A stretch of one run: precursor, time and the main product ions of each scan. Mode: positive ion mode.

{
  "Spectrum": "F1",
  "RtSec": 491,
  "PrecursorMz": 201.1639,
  "m_z": [105.0622, 117.0731, 117.9537, 121.1002, 131.0796, 145.0981, 146.9652, 158.9623, 159.1186, 159.9492, 167.0271, 173.1357, 176.9460, 176.9742, 177.9786, 178.9639, 197.1144, 201.1617],
  "y": [0.10, 0.08, 0.09, 0.10, 0.13, 0.21, 0.27, 0.45, 0.10, 0.18, 0.12, 0.10, 0.09, 0.13, 0.13, 0.24, 0.08, 1.00]
}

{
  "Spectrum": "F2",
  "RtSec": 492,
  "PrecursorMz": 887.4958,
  "m_z": [121.0996, 125.8889, 257.0850, 271.1158, 285.1717, 286.1654, 452.2369, 461.8759, 498.3234, 524.4109, 542.4032, 552.1880, 631.2560, 632.2572, 659.3593, 757.2961, 884.5551, 887.4966],
  "y": [0.09, 0.04, 0.04, 0.05, 0.08, 0.05, 0.05, 0.04, 0.07, 0.09, 0.06, 0.04, 0.17, 0.06, 0.05, 0.06, 0.07, 1.00]
}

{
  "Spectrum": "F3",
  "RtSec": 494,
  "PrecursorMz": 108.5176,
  "m_z": [87.0049, 88.0034, 89.0145, 96.0086],
  "y": [1.00, 0.14, 0.21, 0.17]
}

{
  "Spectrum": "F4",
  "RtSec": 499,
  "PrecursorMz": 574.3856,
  "m_z": [89.0589, 165.0510, 241.0648, 276.2285, 276.9390, 277.2366, 319.2397, 321.1497, 354.8875, 358.1797, 461.6940, 487.1008, 506.0697, 522.5659, 527.0147, 545.5883, 555.3813, 561.5518],
  "y": [0.13, 0.13, 0.13, 1.00, 0.09, 0.13, 0.09, 0.35, 0.09, 0.08, 0.09, 0.09, 0.08, 0.10, 0.10, 0.09, 0.11, 0.09]
}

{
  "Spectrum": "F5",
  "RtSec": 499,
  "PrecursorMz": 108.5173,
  "m_z": [77.9964, 86.0041, 86.9912, 87.0045, 96.0097],
  "y": [0.20, 0.26, 0.31, 0.70, 1.00]
}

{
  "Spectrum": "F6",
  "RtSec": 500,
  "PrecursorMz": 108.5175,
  "m_z": [82.9987, 86.0070, 87.0042, 96.0094, 98.0186, 98.9473, 105.0161],
  "y": [0.18, 0.25, 0.82, 1.00, 0.29, 0.21, 0.16]
}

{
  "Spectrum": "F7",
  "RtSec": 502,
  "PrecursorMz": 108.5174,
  "m_z": [87.0008, 96.0093, 99.0150, 103.9557, 107.0093],
  "y": [0.23, 1.00, 0.29, 0.14, 0.22]
}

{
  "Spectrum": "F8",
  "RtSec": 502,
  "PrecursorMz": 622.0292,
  "m_z": [135.1268, 239.0894, 245.9338, 247.9284, 274.9208, 329.9591, 331.9548, 371.9699, 393.9733, 401.1330, 413.9816, 461.2381, 475.9991, 477.9853, 540.0041, 558.0329, 619.4480, 622.0298],
  "y": [0.05, 0.05, 0.06, 0.05, 0.04, 0.04, 0.06, 0.08, 0.04, 0.05, 0.07, 0.04, 0.06, 0.05, 0.11, 0.06, 0.06, 1.00]
}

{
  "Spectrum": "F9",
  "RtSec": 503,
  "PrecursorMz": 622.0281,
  "m_z": [190.9789, 272.1759, 285.9504, 287.9497, 288.9576, 298.8769, 304.8926, 323.1618, 331.9579, 349.9960, 354.9337, 413.9742, 457.9937, 476.0047, 539.9958, 596.2719, 619.4405, 622.0269],
  "y": [0.05, 0.05, 0.06, 0.06, 0.07, 0.06, 0.08, 0.06, 0.07, 0.06, 0.09, 0.12, 0.08, 0.05, 0.05, 0.07, 0.09, 1.00]
}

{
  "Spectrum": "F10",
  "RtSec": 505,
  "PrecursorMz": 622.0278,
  "m_z": [225.9375, 244.9227, 287.9457, 288.9275, 291.9285, 328.8889, 331.9574, 351.9544, 393.9763, 413.9871, 478.9679, 519.7799, 540.0004, 619.2848, 619.3925, 619.4360, 620.4451, 622.0286],
  "y": [0.04, 0.07, 0.07, 0.04, 0.05, 0.06, 0.08, 0.09, 0.05, 0.06, 0.05, 0.04, 0.08, 0.04, 0.05, 0.14, 0.05, 1.00]
}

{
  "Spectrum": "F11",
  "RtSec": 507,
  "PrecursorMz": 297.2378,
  "m_z": [79.0528, 81.0550, 84.9604, 99.0715, 163.0349, 176.9380, 181.0824, 184.8861, 188.0275, 190.8970, 196.1375, 231.8763, 239.0844, 246.0659, 270.9007, 275.9693, 295.2211, 297.2398],
  "y": [0.05, 0.06, 0.06, 0.05, 0.21, 0.05, 0.07, 0.05, 0.07, 0.05, 0.05, 0.06, 0.05, 0.10, 0.06, 0.05, 0.07, 1.00]
}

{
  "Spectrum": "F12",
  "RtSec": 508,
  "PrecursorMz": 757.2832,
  "m_z": [134.9371, 207.0253, 249.0348, 373.0872, 390.1035, 393.0672, 401.1252, 411.0823, 412.0663, 419.1354, 420.1431, 423.1469, 441.1084, 561.4011, 565.0717, 621.1588, 739.2575, 757.2841],
  "y": [0.07, 0.06, 0.09, 0.06, 0.06, 0.06, 0.32, 0.12, 0.06, 0.15, 0.09, 0.06, 0.13, 0.06, 0.08, 0.13, 0.07, 1.00]
}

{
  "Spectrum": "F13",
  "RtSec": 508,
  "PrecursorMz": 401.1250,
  "m_z": [81.0655, 123.0804, 150.9814, 165.0587, 213.0580, 215.0660, 239.0251, 310.0789, 331.0455, 353.1888, 358.8468, 362.1788, 363.1524, 389.0803, 395.2271, 399.2351, 399.3081, 401.1282],
  "y": [0.12, 0.11, 0.13, 0.28, 0.15, 0.11, 0.17, 0.11, 0.13, 0.11, 0.12, 0.11, 0.15, 0.16, 0.14, 0.13, 0.61, 1.00]
}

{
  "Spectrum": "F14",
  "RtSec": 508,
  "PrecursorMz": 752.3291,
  "m_z": [153.1272, 196.0413, 211.1282, 343.0827, 355.0936, 371.0743, 372.0837, 389.0949, 401.1241, 402.1261, 404.0886, 404.1099, 411.0687, 419.1290, 420.1368, 444.1044, 524.4012, 621.1616],
  "y": [0.05, 0.05, 0.07, 0.06, 0.05, 0.17, 0.05, 0.11, 1.00, 0.26, 0.06, 0.06, 0.06, 0.32, 0.06, 0.05, 0.05, 0.12]
}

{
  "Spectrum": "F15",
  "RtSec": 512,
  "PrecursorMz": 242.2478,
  "m_z": [80.9497, 85.1013, 88.0788, 95.0857, 110.9789, 119.0648, 146.9638, 189.0438, 201.0562, 215.0726, 217.0005, 229.0838, 237.0027, 238.9162, 242.2475],
  "y": [0.08, 0.08, 0.07, 0.07, 0.05, 0.05, 0.06, 0.04, 0.06, 0.09, 0.05, 0.05, 0.06, 0.09, 1.00]
}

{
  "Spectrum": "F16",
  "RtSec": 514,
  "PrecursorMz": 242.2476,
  "m_z": [102.0906, 130.1185, 171.0742, 173.0114, 189.8801, 193.0060, 197.0366, 198.1416, 201.9705, 210.1394, 218.9848, 225.1436, 242.2474],
  "y": [0.03, 0.06, 0.04, 0.04, 0.06, 0.06, 0.06, 0.05, 0.04, 0.05, 0.07, 0.04, 1.00]
}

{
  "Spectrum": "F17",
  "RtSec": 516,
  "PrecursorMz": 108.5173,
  "m_z": [86.0090, 87.0048, 89.0049, 96.0047, 98.0125, 100.0155, 105.0149, 105.0338, 106.0174],
  "y": [0.76, 0.83, 0.83, 0.95, 1.00, 0.52, 0.60, 0.69, 0.67]
}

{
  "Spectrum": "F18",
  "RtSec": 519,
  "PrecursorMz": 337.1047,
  "m_z": [147.0417, 159.0434, 203.0338, 204.0358, 320.2498, 330.9370, 337.1038],
  "y": [0.13, 0.06, 1.00, 0.04, 0.03, 0.03, 0.46]
}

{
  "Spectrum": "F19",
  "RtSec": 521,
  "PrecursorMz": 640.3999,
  "m_z": [131.0514, 179.0607, 234.0508, 242.9148, 263.8570, 302.2462, 303.2476, 304.2474, 317.9593, 320.2383, 336.8871, 361.1439, 379.1510, 456.2881, 505.1200, 620.6334, 634.0878, 637.5404],
  "y": [0.05, 0.04, 0.04, 0.05, 0.03, 1.00, 0.24, 0.03, 0.04, 0.03, 0.03, 0.15, 0.04, 0.04, 0.04, 0.06, 0.03, 0.05]
}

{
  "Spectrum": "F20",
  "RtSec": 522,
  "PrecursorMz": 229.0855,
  "m_z": [114.9696, 115.0561, 129.9732, 146.9617, 150.9268, 154.0195, 157.0666, 175.0397, 178.0256, 183.9525, 186.9552, 201.0528, 201.1097, 213.0569, 214.0642, 215.0652, 219.2372, 229.0884],
  "y": [0.05, 0.06, 0.08, 0.13, 0.04, 0.08, 0.06, 0.21, 0.08, 0.05, 0.08, 0.11, 0.06, 0.06, 0.11, 0.08, 0.10, 1.00]
}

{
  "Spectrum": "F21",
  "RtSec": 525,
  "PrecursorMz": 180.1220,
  "m_z": [111.1148, 119.0477, 137.0872, 140.9499, 142.0231, 143.9731, 163.1183, 168.1339, 169.0523, 177.7880, 178.1233],
  "y": [0.38, 0.62, 0.34, 0.29, 0.30, 0.23, 0.34, 0.26, 0.26, 0.15, 1.00]
}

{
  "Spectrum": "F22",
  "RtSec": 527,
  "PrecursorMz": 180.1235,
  "m_z": [101.9495, 139.9617, 152.0244, 155.9367, 155.9759, 157.9779, 160.9552, 169.1138, 171.1136, 175.0418, 177.9768, 178.1215],
  "y": [0.23, 0.18, 0.26, 0.24, 0.43, 0.20, 0.21, 0.35, 0.38, 0.31, 0.34, 1.00]
}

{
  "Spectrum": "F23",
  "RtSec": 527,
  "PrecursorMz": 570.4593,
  "m_z": [89.0617, 129.0729, 133.0864, 177.0992, 302.2682, 331.2274, 371.2322, 372.2220, 393.1888, 482.1212, 528.5078, 528.9913, 537.5108, 539.4929, 539.9987, 546.0167, 553.4214, 570.4604],
  "y": [0.28, 0.06, 0.51, 0.14, 0.06, 0.08, 0.43, 0.08, 0.07, 0.08, 0.09, 0.09, 0.08, 0.08, 0.08, 0.07, 0.16, 1.00]
}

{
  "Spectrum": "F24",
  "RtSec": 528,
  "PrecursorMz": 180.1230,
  "m_z": [103.9872, 121.1008, 123.0414, 125.9686, 135.1165, 137.9223, 151.0505, 157.9875, 159.0412, 161.0726, 165.0878, 169.1140, 173.9140, 177.0646, 178.1255],
  "y": [0.13, 0.26, 0.28, 0.22, 0.29, 0.16, 0.40, 0.40, 0.43, 0.17, 0.31, 0.39, 0.47, 0.12, 1.00]
}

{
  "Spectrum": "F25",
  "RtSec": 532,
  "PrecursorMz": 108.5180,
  "m_z": [86.9482, 87.0041, 95.0124, 96.0095, 98.0123, 99.9477, 105.0165],
  "y": [0.36, 1.00, 0.45, 0.44, 0.62, 0.34, 0.31]
}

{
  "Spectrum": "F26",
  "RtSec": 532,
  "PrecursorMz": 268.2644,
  "m_z": [81.0706, 95.0891, 97.0999, 109.1012, 125.1347, 128.1083, 135.0031, 135.1145, 155.1055, 155.9662, 178.1680, 190.1173, 200.9691, 209.1927, 233.2231, 234.2369, 243.9841, 268.2655],
  "y": [0.09, 0.11, 0.09, 0.10, 0.10, 0.11, 0.09, 0.10, 0.09, 0.10, 0.11, 0.09, 0.10, 0.14, 0.09, 0.14, 0.09, 1.00]
}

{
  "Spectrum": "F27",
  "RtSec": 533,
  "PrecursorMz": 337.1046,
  "m_z": [109.1025, 127.0329, 140.0722, 149.0113, 155.0141, 163.0764, 174.9525, 202.0364, 205.0379, 212.0362, 218.0378, 220.9161, 248.8187, 266.8633, 280.2681, 296.9543, 335.3416, 337.1039],
  "y": [0.05, 0.06, 0.06, 0.06, 0.04, 0.10, 0.04, 0.05, 0.06, 0.07, 0.06, 0.07, 0.04, 0.08, 0.05, 0.05, 0.04, 1.00]
}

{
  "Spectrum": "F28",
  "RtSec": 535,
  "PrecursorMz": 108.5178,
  "m_z": [87.0103, 90.9020, 90.9398, 95.0122, 95.9989, 96.0114, 97.0078],
  "y": [0.80, 0.40, 0.64, 0.74, 0.50, 1.00, 0.64]
}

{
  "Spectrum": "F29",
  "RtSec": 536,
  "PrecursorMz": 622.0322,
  "m_z": [165.1678, 204.9776, 283.9557, 287.9459, 289.1315, 333.9529, 338.1128, 341.8755, 343.2258, 344.2261, 413.9664, 419.1349, 455.9883, 494.3254, 540.0090, 550.0549, 558.0189, 622.0254],
  "y": [0.03, 0.04, 0.04, 0.05, 0.03, 0.04, 0.04, 0.04, 0.15, 0.04, 0.04, 0.04, 0.04, 0.04, 0.06, 0.04, 0.05, 1.00]
}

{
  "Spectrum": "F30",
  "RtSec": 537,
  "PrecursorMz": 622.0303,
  "m_z": [254.9349, 255.1190, 274.9324, 302.2446, 338.1527, 343.2246, 344.2466, 350.9564, 413.9752, 419.1305, 470.7275, 476.0029, 477.9944, 540.0028, 558.0281, 619.4400, 620.4478, 622.0267],
  "y": [0.05, 0.05, 0.06, 0.06, 0.06, 0.21, 0.05, 0.04, 0.07, 0.06, 0.05, 0.08, 0.05, 0.10, 0.05, 0.12, 0.08, 1.00]
}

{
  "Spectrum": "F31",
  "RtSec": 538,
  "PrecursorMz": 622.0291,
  "m_z": [80.9468, 247.9482, 266.2021, 274.9377, 280.9894, 302.2445, 336.9479, 343.2245, 365.0350, 393.9845, 413.9800, 416.9568, 419.1303, 477.9834, 540.0148, 568.2202, 619.4349, 622.0317],
  "y": [0.03, 0.04, 0.04, 0.05, 0.04, 0.06, 0.06, 0.19, 0.04, 0.04, 0.07, 0.04, 0.04, 0.06, 0.05, 0.07, 0.06, 1.00]
}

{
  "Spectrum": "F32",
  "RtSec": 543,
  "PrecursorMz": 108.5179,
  "m_z": [86.0053, 87.0052, 89.0094, 96.0337, 96.0771, 97.0084, 98.0125, 105.0110],
  "y": [0.17, 0.86, 0.51, 0.33, 0.39, 0.44, 1.00, 0.29]
}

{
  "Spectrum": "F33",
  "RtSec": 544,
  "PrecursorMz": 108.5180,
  "m_z": [95.0130, 96.0113, 99.0119],
  "y": [0.34, 1.00, 0.39]
}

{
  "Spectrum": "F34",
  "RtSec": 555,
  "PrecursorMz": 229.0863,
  "m_z": [119.9753, 142.9617, 146.9577, 155.0535, 163.9400, 163.9644, 175.0378, 175.0770, 181.9481, 184.0059, 186.9489, 187.0332, 192.9552, 204.2411, 213.0623, 225.0226, 227.0652, 229.0841],
  "y": [0.09, 0.04, 0.09, 0.04, 0.10, 0.05, 0.10, 0.08, 0.05, 0.06, 0.08, 0.05, 0.06, 0.06, 0.04, 0.04, 0.05, 1.00]
}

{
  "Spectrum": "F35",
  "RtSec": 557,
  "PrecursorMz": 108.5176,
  "m_z": [78.0015, 87.0011, 96.0080, 96.9886, 97.0100, 98.0149],
  "y": [0.50, 0.83, 0.41, 0.23, 0.32, 1.00]
}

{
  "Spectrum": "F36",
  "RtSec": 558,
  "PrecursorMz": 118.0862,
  "m_z": [76.9332, 118.0860],
  "y": [0.03, 1.00]
}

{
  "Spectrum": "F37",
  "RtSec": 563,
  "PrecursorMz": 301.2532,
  "m_z": [83.0863, 97.1051, 125.0970, 125.1298, 139.1116, 142.1215, 172.1731, 176.0878, 178.8114, 179.1325, 188.1360, 205.1732, 247.2457, 258.1432, 265.2538, 282.2798, 283.2805, 301.2537],
  "y": [0.02, 0.03, 0.04, 0.02, 0.04, 0.03, 0.03, 0.03, 0.03, 0.04, 0.05, 0.03, 0.05, 0.05, 0.05, 0.64, 0.28, 1.00]
}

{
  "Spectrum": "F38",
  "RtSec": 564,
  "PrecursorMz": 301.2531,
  "m_z": [81.0692, 91.1207, 114.0898, 128.1069, 135.1151, 153.1295, 155.0443, 163.0455, 178.8275, 179.1243, 193.1172, 209.1394, 216.0897, 223.2404, 265.2523, 282.2788, 283.2817, 301.2527],
  "y": [0.08, 0.03, 0.06, 0.03, 0.05, 0.03, 0.03, 0.04, 0.03, 0.08, 0.04, 0.03, 0.03, 0.03, 0.14, 0.80, 0.37, 1.00]
}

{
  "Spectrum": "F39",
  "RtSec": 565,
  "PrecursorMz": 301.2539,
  "m_z": [97.1023, 99.0847, 128.1058, 135.1213, 153.1206, 155.0461, 170.1290, 179.1305, 181.9898, 188.1352, 191.1861, 202.0753, 212.1983, 213.2119, 265.2484, 282.2780, 283.2824, 301.2523],
  "y": [0.04, 0.05, 0.06, 0.03, 0.04, 0.03, 0.04, 0.06, 0.04, 0.08, 0.03, 0.05, 0.03, 0.05, 0.08, 1.00, 0.64, 0.74]
}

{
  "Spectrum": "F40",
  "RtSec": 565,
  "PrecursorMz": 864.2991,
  "m_z": [301.2530, 301.7545, 302.2561, 304.2604, 310.2571, 321.7708, 441.8890, 442.3929, 442.8901, 582.5266, 583.0271, 583.5276, 584.0295],
  "y": [1.00, 0.35, 0.11, 0.19, 0.10, 0.03, 0.50, 0.19, 0.04, 0.39, 0.31, 0.12, 0.05]
}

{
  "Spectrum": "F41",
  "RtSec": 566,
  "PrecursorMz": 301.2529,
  "m_z": [86.0605, 97.0640, 100.0749, 114.0930, 135.1169, 163.0442, 164.0463, 170.1272, 170.1534, 179.1270, 182.8087, 187.9954, 199.1367, 239.9990, 265.2525, 282.2794, 283.2822, 301.2532],
  "y": [0.03, 0.04, 0.05, 0.04, 0.08, 0.04, 0.04, 0.03, 0.04, 0.05, 0.05, 0.04, 0.03, 0.03, 0.07, 0.90, 0.23, 1.00]
}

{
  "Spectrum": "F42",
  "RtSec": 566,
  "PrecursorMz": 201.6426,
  "m_z": [155.9740, 160.9668, 169.8329, 178.1323, 178.7895, 178.8461, 179.0649, 179.1286, 180.1236, 181.9241, 182.1338, 182.9671, 184.0667, 185.0703, 187.8814, 188.1351, 190.0936, 190.1354],
  "y": [0.10, 0.14, 0.11, 0.11, 0.25, 0.18, 0.09, 1.00, 0.15, 0.10, 0.19, 0.13, 0.16, 0.13, 0.11, 0.40, 0.17, 0.81]
}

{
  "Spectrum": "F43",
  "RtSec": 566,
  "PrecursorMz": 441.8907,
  "m_z": [125.0994, 179.1364, 186.9879, 187.1114, 191.0596, 222.1242, 241.2148, 244.0832, 298.1671, 301.2544, 301.7557, 302.2564, 304.2639, 310.2715, 310.7531, 313.2751, 356.2431, 441.8918],
  "y": [0.07, 0.09, 0.07, 0.07, 0.07, 0.07, 0.25, 0.07, 0.07, 1.00, 0.73, 0.12, 0.15, 0.10, 0.07, 0.07, 0.08, 0.60]
}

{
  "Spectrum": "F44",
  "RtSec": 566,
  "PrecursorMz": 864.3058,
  "m_z": [241.7406, 301.2086, 301.2537, 301.9023, 302.2525, 304.2646, 305.2649, 313.2902, 441.8924, 442.3948, 520.4116, 582.5253, 583.0315, 583.5295, 584.5314, 585.5219, 586.8533, 721.4447],
  "y": [0.08, 0.13, 0.79, 0.06, 0.07, 1.00, 0.13, 0.07, 0.29, 0.33, 0.07, 0.31, 0.36, 0.08, 0.14, 0.10, 0.07, 0.08]
}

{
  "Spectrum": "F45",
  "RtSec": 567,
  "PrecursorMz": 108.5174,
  "m_z": [86.0074, 87.0069, 89.9503, 90.0111, 95.0102, 96.0126, 97.0079],
  "y": [0.22, 0.63, 0.20, 0.61, 0.32, 1.00, 0.54]
}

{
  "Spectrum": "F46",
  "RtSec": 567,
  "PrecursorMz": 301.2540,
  "m_z": [85.1033, 95.0845, 97.0990, 98.1088, 111.0709, 111.1177, 113.0970, 139.1040, 163.0386, 176.0416, 212.2004, 237.1912, 241.0959, 264.3248, 279.9129, 282.2734, 283.2835, 301.2582],
  "y": [0.15, 0.30, 0.31, 0.15, 0.16, 0.26, 0.15, 0.15, 0.37, 0.24, 0.16, 0.24, 0.15, 0.16, 0.16, 1.00, 0.45, 0.78]
}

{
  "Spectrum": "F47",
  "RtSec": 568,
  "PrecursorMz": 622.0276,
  "m_z": [77.0377, 145.0133, 187.1084, 247.9621, 253.0687, 289.9743, 292.0937, 337.1018, 338.1044, 361.6861, 371.9701, 401.1338, 413.9835, 434.2354, 539.9926, 572.8514, 600.4027, 622.0273],
  "y": [0.05, 0.07, 0.05, 0.05, 0.04, 0.05, 0.05, 0.10, 0.07, 0.06, 0.06, 0.05, 0.05, 0.06, 0.06, 0.05, 0.05, 1.00]
}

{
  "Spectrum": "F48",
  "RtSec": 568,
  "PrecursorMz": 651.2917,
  "m_z": [212.1413, 283.8581, 308.9389, 321.1479, 337.1017, 337.1448, 345.0481, 364.9211, 369.1740, 455.1985, 456.9943, 486.2590, 498.1577, 499.1679, 608.2598, 608.2915, 632.3085, 651.2951],
  "y": [0.09, 0.08, 0.12, 0.11, 0.13, 0.12, 0.08, 0.08, 0.08, 0.10, 0.09, 0.08, 0.38, 0.22, 0.13, 0.08, 0.14, 1.00]
}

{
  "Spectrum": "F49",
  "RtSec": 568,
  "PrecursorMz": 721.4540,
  "m_z": [147.1205, 207.1337, 207.2034, 208.1433, 239.1402, 281.1743, 313.2743, 331.3947, 335.2577, 362.2537, 392.7943, 541.3929, 542.3961, 559.3119, 560.3998, 648.6600, 677.0826, 719.4734],
  "y": [0.15, 0.16, 0.14, 0.13, 0.12, 0.73, 0.15, 0.14, 0.45, 0.15, 0.12, 1.00, 0.17, 0.12, 0.21, 0.12, 0.12, 0.14]
}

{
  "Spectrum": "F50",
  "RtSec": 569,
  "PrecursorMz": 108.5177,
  "m_z": [87.0033, 92.9491, 96.0102, 98.0139],
  "y": [0.50, 0.20, 1.00, 0.32]
}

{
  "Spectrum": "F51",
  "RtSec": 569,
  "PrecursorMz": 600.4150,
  "m_z": [107.0876, 119.0861, 121.1003, 145.1012, 169.1001, 189.1307, 197.1291, 209.1362, 233.1556, 255.1745, 260.1519, 261.1622, 277.2002, 295.2227, 583.4081, 584.4184, 598.4496, 600.4134],
  "y": [0.16, 0.15, 0.17, 0.14, 0.16, 0.27, 0.25, 0.16, 0.20, 0.23, 0.17, 0.24, 0.16, 0.15, 0.17, 0.15, 0.15, 1.00]
}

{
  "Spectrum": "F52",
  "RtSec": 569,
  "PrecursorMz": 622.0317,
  "m_z": [127.0013, 241.0672, 243.0880, 245.9396, 274.9343, 287.9483, 337.1067, 338.1029, 340.1959, 401.1232, 402.1519, 446.2859, 455.9854, 475.9805, 477.9818, 540.0095, 558.0255, 622.0302],
  "y": [0.05, 0.05, 0.06, 0.07, 0.07, 0.06, 0.19, 0.10, 0.05, 0.12, 0.07, 0.06, 0.10, 0.08, 0.07, 0.16, 0.09, 1.00]
}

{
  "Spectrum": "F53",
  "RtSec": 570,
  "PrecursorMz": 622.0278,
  "m_z": [171.9558, 207.0731, 241.0206, 245.9348, 268.9618, 291.9381, 331.9530, 337.1086, 338.1065, 338.2325, 346.0608, 393.9691, 411.9868, 416.9712, 455.9917, 533.2226, 539.9979, 622.0325],
  "y": [0.06, 0.06, 0.07, 0.09, 0.07, 0.07, 0.10, 0.20, 0.20, 0.06, 0.06, 0.08, 0.06, 0.06, 0.09, 0.06, 0.06, 1.00]
}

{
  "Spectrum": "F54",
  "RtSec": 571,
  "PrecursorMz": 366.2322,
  "m_z": [111.0837, 151.1444, 216.0888, 219.8607, 234.1162, 265.9109, 301.7509, 304.2598, 320.1817, 326.2643, 335.7697, 336.1805, 336.2152, 338.1902, 338.2363, 342.1552, 347.7796, 356.2442],
  "y": [0.12, 0.07, 0.08, 0.07, 0.08, 0.07, 0.12, 0.08, 0.15, 0.14, 0.10, 0.11, 0.15, 0.07, 1.00, 0.07, 0.09, 0.31]
}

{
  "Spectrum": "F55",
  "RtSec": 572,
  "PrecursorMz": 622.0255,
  "m_z": [194.0541, 212.9148, 271.9335, 298.2073, 337.0995, 337.1442, 338.1101, 338.1963, 349.9704, 358.2545, 393.9739, 420.2785, 477.9883, 540.0131, 578.0840, 605.3134, 619.3318, 622.0282],
  "y": [0.05, 0.06, 0.06, 0.05, 0.16, 0.05, 0.06, 0.08, 0.05, 0.05, 0.07, 0.05, 0.06, 0.10, 0.05, 0.05, 0.06, 1.00]
}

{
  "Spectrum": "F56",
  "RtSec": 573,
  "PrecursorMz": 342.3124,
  "m_z": [83.0856, 97.0630, 114.0893, 163.0827, 178.8254, 179.1270, 184.1714, 226.2160, 244.8530, 271.1159, 282.2800, 283.2745, 301.2529, 301.7561, 302.2494, 310.2602, 321.7675, 323.2443],
  "y": [0.13, 0.05, 0.06, 0.05, 0.05, 0.07, 0.06, 0.07, 0.05, 0.06, 0.74, 0.11, 1.00, 0.39, 0.04, 0.10, 0.09, 0.05]
}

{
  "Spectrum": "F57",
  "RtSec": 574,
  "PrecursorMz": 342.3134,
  "m_z": [97.1016, 128.1071, 142.1211, 167.1548, 170.1527, 202.0748, 226.2239, 247.2372, 265.2563, 281.9440, 282.2805, 283.2826, 301.2541, 301.3584, 301.7575, 302.2560, 304.2671, 340.1994],
  "y": [0.04, 0.06, 0.04, 0.04, 0.06, 0.09, 0.04, 0.04, 0.08, 0.04, 0.47, 0.06, 1.00, 0.05, 0.21, 0.04, 0.06, 0.05]
}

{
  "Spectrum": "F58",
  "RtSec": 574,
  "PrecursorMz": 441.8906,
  "m_z": [159.0968, 170.9905, 173.0159, 179.1268, 199.1462, 265.0102, 301.2512, 301.7553, 302.2617, 303.2473, 304.2601, 310.2439, 319.2530, 331.1928, 353.2007, 381.1935, 421.1654, 441.8924],
  "y": [0.08, 0.10, 0.07, 0.07, 0.08, 0.09, 1.00, 0.41, 0.14, 0.10, 0.08, 0.08, 0.10, 0.08, 0.08, 0.08, 0.08, 0.93]
}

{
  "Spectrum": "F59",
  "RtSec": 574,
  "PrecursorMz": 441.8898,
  "m_z": [149.1261, 158.9644, 179.1305, 188.1393, 197.1378, 282.2794, 284.3148, 301.2531, 301.7549, 302.2570, 303.7531, 310.2562, 335.1851, 337.1969, 350.1726, 423.2090, 439.8426, 441.8885],
  "y": [0.04, 0.07, 0.04, 0.04, 0.04, 0.07, 0.04, 1.00, 0.35, 0.10, 0.04, 0.07, 0.04, 0.06, 0.04, 0.04, 0.05, 0.50]
}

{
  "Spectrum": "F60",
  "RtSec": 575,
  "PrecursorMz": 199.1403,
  "m_z": [83.0953, 85.1029, 114.0929, 114.9744, 139.1460, 146.9248, 146.9601, 147.0505, 153.9580, 170.1257, 177.9538, 178.7963, 179.1268, 181.1550, 182.1654, 188.1344, 190.1337, 199.1403],
  "y": [0.62, 0.50, 0.50, 0.38, 0.65, 0.33, 0.42, 0.26, 0.33, 0.45, 0.29, 0.48, 0.45, 0.24, 0.33, 0.38, 0.44, 1.00]
}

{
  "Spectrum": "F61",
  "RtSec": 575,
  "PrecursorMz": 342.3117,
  "m_z": [95.0838, 100.0724, 105.0679, 163.0752, 170.1225, 179.1346, 190.0161, 247.2395, 265.2546, 282.2822, 283.2441, 283.2866, 301.2514, 301.7549, 302.2524, 303.2555, 339.2428, 340.1937],
  "y": [0.06, 0.06, 0.06, 0.14, 0.09, 0.08, 0.10, 0.08, 0.09, 0.75, 0.06, 0.16, 1.00, 0.28, 0.11, 0.07, 0.07, 0.07]
}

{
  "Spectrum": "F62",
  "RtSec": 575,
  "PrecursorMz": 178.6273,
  "m_z": [95.0856, 100.9491, 112.1056, 138.0602, 170.1510],
  "y": [1.00, 0.68, 0.76, 0.92, 0.72]
}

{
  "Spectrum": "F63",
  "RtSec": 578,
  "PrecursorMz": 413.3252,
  "m_z": [109.0606, 136.0254, 151.0086, 182.8848, 186.1376, 189.1645, 217.1235, 237.1289, 238.2187, 299.9771, 339.2049, 343.9192, 347.1697, 357.2130, 368.1824, 370.0424, 411.1982, 413.3257],
  "y": [0.11, 0.14, 0.08, 0.08, 0.10, 0.08, 0.10, 0.12, 0.10, 0.09, 0.10, 0.11, 0.09, 0.11, 0.10, 0.13, 0.09, 1.00]
}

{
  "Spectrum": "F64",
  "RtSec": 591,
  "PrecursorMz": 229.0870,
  "m_z": [80.9468, 119.9448, 119.9757, 141.0787, 142.9895, 145.0646, 145.9524, 163.9641, 172.0973, 175.0386, 176.0407, 177.0478, 186.9506, 187.0418, 201.0595, 202.2170, 214.0570, 229.0871],
  "y": [0.07, 0.09, 0.14, 0.08, 0.08, 0.07, 0.10, 0.08, 0.07, 0.16, 0.12, 0.12, 0.09, 0.21, 0.11, 0.07, 0.07, 1.00]
}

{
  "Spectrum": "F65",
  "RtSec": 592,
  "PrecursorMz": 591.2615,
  "m_z": [436.0862, 445.1947, 447.2241, 460.2253, 461.2382, 472.2296, 473.2382, 486.2451, 487.2533, 503.2507, 505.2304, 506.2260, 531.2563, 532.2552, 533.2525, 534.2570, 589.2460, 591.2601],
  "y": [0.03, 0.07, 0.04, 0.07, 0.05, 0.03, 0.08, 0.04, 0.13, 0.03, 0.11, 0.05, 0.04, 0.05, 0.10, 0.09, 0.21, 1.00]
}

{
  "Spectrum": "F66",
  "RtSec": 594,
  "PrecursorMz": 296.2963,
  "m_z": [83.0851, 90.9768, 93.0691, 123.1211, 128.1043, 135.1178, 167.1429, 183.1722, 184.1695, 187.1117, 226.9494, 233.9063, 255.2810, 256.9184, 260.9774, 280.2763, 286.8637, 296.2971],
  "y": [0.13, 0.12, 0.13, 0.12, 0.11, 0.15, 0.13, 0.11, 0.10, 0.13, 0.17, 0.10, 0.10, 0.10, 0.19, 0.15, 0.15, 1.00]
}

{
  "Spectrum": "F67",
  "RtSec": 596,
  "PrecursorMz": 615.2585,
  "m_z": [194.9290, 335.2581, 386.7559, 388.2130, 468.0885, 483.9296, 509.3847, 510.2056, 526.0215, 539.2423, 540.1526, 540.2141, 540.2468, 541.2562, 547.0208, 607.2258, 612.9297, 615.2649],
  "y": [0.07, 0.09, 0.07, 0.07, 0.10, 0.07, 0.10, 0.13, 0.11, 1.00, 0.09, 0.09, 0.21, 0.12, 0.09, 0.08, 0.10, 0.60]
}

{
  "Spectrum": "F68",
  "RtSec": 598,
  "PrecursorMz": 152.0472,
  "m_z": [110.0576, 118.9630, 146.0316, 149.0684, 152.0457],
  "y": [0.11, 0.13, 0.09, 0.08, 1.00]
}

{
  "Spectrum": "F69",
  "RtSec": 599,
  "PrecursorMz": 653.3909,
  "m_z": [147.1192, 184.0112, 185.8956, 187.0988, 241.2231, 260.9980, 337.0153, 393.0870, 413.1796, 427.3207, 449.2861, 493.3741, 581.2462, 582.2445, 637.3069, 638.2732, 638.3144, 653.3884],
  "y": [0.05, 0.04, 0.04, 0.06, 0.06, 0.05, 0.08, 0.14, 0.20, 0.06, 0.07, 0.06, 0.26, 0.07, 0.46, 0.05, 0.11, 1.00]
}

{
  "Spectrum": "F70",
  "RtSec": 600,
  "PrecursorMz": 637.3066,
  "m_z": [153.9139, 181.0259, 239.0455, 260.9904, 337.0238, 393.0512, 393.0863, 469.1183, 498.7006, 510.6689, 525.1791, 526.1954, 569.0912, 573.9985, 581.2425, 582.2529, 583.2383, 637.3048],
  "y": [0.03, 0.02, 0.02, 0.04, 0.25, 0.04, 0.11, 0.02, 0.02, 0.03, 0.13, 0.04, 0.03, 0.03, 0.39, 0.13, 0.04, 1.00]
}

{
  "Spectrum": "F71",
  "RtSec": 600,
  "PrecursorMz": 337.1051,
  "m_z": [83.0849, 158.9257, 167.0001, 185.9993, 188.9030, 203.0219, 218.8687, 241.2164, 248.8307, 261.0605, 264.0300, 267.9699, 272.8840, 290.8870, 300.8104, 307.0578, 335.1881, 337.1017],
  "y": [0.09, 0.08, 0.08, 0.06, 0.06, 0.10, 0.06, 0.06, 0.08, 0.14, 0.07, 0.05, 0.08, 0.08, 0.08, 0.08, 0.09, 1.00]
}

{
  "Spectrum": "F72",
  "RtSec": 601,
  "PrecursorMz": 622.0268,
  "m_z": [224.9146, 269.9128, 269.9393, 285.9481, 376.0742, 406.2665, 475.9860, 477.9546, 478.9665, 539.9453, 540.0068, 553.2699, 557.6102, 558.0123, 594.9602, 619.4166, 619.8109, 622.0302],
  "y": [0.04, 0.04, 0.04, 0.05, 0.04, 0.05, 0.08, 0.05, 0.05, 0.04, 0.06, 0.05, 0.05, 0.12, 0.05, 0.04, 0.05, 1.00]
}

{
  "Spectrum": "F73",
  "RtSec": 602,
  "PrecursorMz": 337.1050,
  "m_z": [99.1194, 117.9583, 141.0207, 185.0136, 185.9417, 188.9663, 191.8516, 192.9151, 195.8621, 242.2261, 274.8224, 285.0572, 287.8987, 294.2334, 335.1278, 335.1848, 335.3020, 337.1053],
  "y": [0.07, 0.07, 0.06, 0.06, 0.09, 0.09, 0.07, 0.10, 0.07, 0.09, 0.06, 0.08, 0.06, 0.07, 0.08, 0.31, 0.06, 1.00]
}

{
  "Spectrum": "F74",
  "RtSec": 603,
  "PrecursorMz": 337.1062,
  "m_z": [139.1084, 159.1160, 160.0584, 212.8828, 217.0341, 219.2090, 223.1210, 241.2225, 256.9117, 285.8413, 330.8415, 331.2142, 333.8575, 335.1824, 335.2161, 335.3054, 335.3683, 337.1043],
  "y": [0.03, 0.04, 0.06, 0.08, 0.03, 0.04, 0.03, 0.10, 0.05, 0.04, 0.03, 0.03, 0.02, 0.31, 0.07, 0.08, 0.03, 1.00]
}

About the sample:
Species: Citrus sinensis
Instrument: maXis 4G
Preparation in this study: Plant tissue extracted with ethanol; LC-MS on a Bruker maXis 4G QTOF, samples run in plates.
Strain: Ruby Red
Health: Sick
Hlb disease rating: 4
Material: Leaf
Genotype: rootstock: 897 (Cleo x Flying Dragon Trifoliate)
Data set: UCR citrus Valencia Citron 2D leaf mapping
